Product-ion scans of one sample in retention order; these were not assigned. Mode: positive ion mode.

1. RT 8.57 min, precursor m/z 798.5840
peak_list = {184.074: 81, 185.076: 4, 411.249: 8, 412.254: 2, 780.553: 100, 781.554: 47, 782.557: 12}

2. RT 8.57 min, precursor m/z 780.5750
peak_list = {184.074: 100, 185.076: 3, 371.167: 2, 721.480: 2}

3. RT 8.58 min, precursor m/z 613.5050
peak_list = {95.087: 13, 109.099: 12, 117.065: 7, 121.104: 9, 133.101: 10, 135.116: 8, 147.116: 14, 151.147: 7, 159.118: 9, 161.133: 9, 179.179: 6, 187.153: 8, 205.196: 7, 231.206: 9, 241.194: 10, 259.205: 34, 261.223: 40, 317.240: 8, 333.242: 28, 334.246: 9, 335.258: 100, 336.261: 14, 337.275: 43, 338.278: 11, 477.355: 8, 492.376: 7, 521.425: 16, 521.456: 10, 529.384: 8, 531.413: 7, 539.445: 24, 540.449: 10, 543.402: 13, 595.470: 94, 596.477: 42, 597.470: 14}

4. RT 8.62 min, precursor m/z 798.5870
peak_list = {184.074: 87, 185.078: 6, 780.553: 100, 781.557: 49, 782.557: 16, 783.556: 2}

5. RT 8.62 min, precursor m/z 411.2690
peak_list = {331.038: 2, 371.163: 100, 372.166: 25, 373.154: 4, 373.174: 2}

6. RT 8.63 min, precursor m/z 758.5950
peak_list = {184.074: 100, 185.076: 6, 719.334: 5, 720.344: 2}

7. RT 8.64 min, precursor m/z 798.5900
peak_list = {184.074: 89, 185.076: 6, 780.553: 100, 781.554: 52, 782.560: 15, 798.579: 6}

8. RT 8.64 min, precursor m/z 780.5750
peak_list = {184.074: 100, 185.077: 4, 721.478: 3}

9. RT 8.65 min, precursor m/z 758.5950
peak_list = {184.074: 100, 185.076: 6, 719.334: 4}

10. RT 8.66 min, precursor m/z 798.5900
peak_list = {184.074: 82, 185.077: 4, 780.553: 100, 781.556: 52, 782.559: 11, 783.565: 3}

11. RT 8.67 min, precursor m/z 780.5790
peak_list = {184.074: 100, 185.074: 6, 185.087: 3}

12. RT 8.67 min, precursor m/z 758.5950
peak_list = {184.074: 100, 185.076: 6, 719.334: 3}

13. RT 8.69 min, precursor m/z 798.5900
peak_list = {184.074: 91, 185.077: 5, 780.553: 100, 781.557: 51, 782.559: 14, 783.560: 3}

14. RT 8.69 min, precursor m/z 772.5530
peak_list = {184.074: 100, 185.078: 9, 423.264: 2, 591.439: 4, 592.446: 3, 595.472: 8, 596.478: 2, 607.430: 2, 609.452: 51, 610.454: 40, 611.463: 11, 612.466: 3, 735.474: 2, 753.489: 3, 754.537: 91, 755.539: 48, 756.542: 14, 757.541: 2}

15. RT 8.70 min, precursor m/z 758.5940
peak_list = {184.074: 100, 185.077: 6, 719.337: 2}

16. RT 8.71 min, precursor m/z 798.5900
peak_list = {184.074: 82, 185.078: 5, 780.553: 100, 781.555: 47, 782.560: 13, 783.574: 2}

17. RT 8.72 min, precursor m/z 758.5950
peak_list = {184.074: 100, 185.077: 5}

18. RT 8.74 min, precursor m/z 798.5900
peak_list = {184.074: 90, 185.077: 5, 780.554: 100, 781.557: 52, 782.562: 13, 783.562: 2}

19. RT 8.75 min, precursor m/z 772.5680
peak_list = {184.074: 100, 185.077: 7, 371.163: 4, 425.214: 6, 609.449: 12, 610.456: 9, 754.537: 94, 755.543: 46, 756.543: 14}

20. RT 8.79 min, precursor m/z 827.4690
peak_list = {184.074: 14, 425.215: 100, 426.217: 24, 427.219: 3, 794.531: 4, 812.543: 5}

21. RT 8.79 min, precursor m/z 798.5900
peak_list = {184.074: 82, 185.078: 5, 780.552: 100, 781.556: 51, 782.559: 15, 783.561: 3}

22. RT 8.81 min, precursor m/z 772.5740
peak_list = {184.074: 95, 185.078: 5, 754.538: 100, 755.540: 48, 756.545: 12}

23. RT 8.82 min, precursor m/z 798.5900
peak_list = {184.074: 87, 185.077: 6, 780.554: 100, 781.556: 50, 782.560: 12}

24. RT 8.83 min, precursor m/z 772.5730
peak_list = {184.074: 97, 185.077: 5, 613.445: 2, 754.537: 100, 755.541: 48, 756.544: 12, 757.546: 2}

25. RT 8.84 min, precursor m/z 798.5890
peak_list = {184.074: 88, 185.078: 5, 780.553: 100, 781.555: 46, 782.559: 13, 783.560: 3}

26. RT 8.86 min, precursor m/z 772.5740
peak_list = {184.074: 94, 185.077: 6, 613.446: 7, 614.455: 3, 631.454: 4, 754.538: 100, 755.540: 50, 756.542: 14, 757.544: 2}

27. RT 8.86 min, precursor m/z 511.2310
peak_list = {155.012: 13, 339.288: 100, 340.294: 15, 371.160: 20, 371.178: 12, 372.166: 12, 391.155: 16, 469.319: 18, 475.279: 16}

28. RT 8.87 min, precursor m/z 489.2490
peak_list = {105.071: 100, 106.073: 8, 119.050: 18, 120.054: 2, 339.290: 4, 365.142: 4, 371.163: 6}

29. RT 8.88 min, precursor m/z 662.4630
peak_list = {184.074: 100, 185.077: 5}

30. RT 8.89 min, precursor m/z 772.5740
peak_list = {184.074: 94, 185.077: 5, 613.447: 3, 754.537: 100, 755.541: 48, 756.544: 13, 757.548: 2}

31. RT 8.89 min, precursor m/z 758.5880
peak_list = {184.074: 100, 185.077: 6}

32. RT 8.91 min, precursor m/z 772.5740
peak_list = {184.074: 96, 185.078: 6, 754.538: 100, 755.542: 48, 756.547: 14}

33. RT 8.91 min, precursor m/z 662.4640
peak_list = {184.074: 100, 185.078: 6}

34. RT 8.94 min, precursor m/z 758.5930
peak_list = {184.074: 100, 185.077: 7}

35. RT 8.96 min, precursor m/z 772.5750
peak_list = {184.074: 97, 185.076: 7, 754.537: 100, 755.540: 49, 756.543: 13}

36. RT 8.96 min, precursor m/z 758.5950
peak_list = {184.074: 100, 185.076: 6}

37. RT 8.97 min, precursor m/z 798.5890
peak_list = {184.074: 93, 185.077: 7, 780.553: 100, 781.556: 50, 782.561: 13, 783.564: 2}

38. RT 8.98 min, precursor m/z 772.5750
peak_list = {184.074: 91, 185.077: 6, 754.538: 100, 755.542: 52, 756.542: 13, 757.548: 2}

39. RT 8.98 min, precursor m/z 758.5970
peak_list = {184.074: 100, 185.076: 7}

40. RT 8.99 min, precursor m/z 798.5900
peak_list = {184.074: 93, 185.077: 7, 780.553: 100, 781.556: 50, 782.560: 13, 783.562: 2}

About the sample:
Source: Camellia sinensis
Material: green tea
Title: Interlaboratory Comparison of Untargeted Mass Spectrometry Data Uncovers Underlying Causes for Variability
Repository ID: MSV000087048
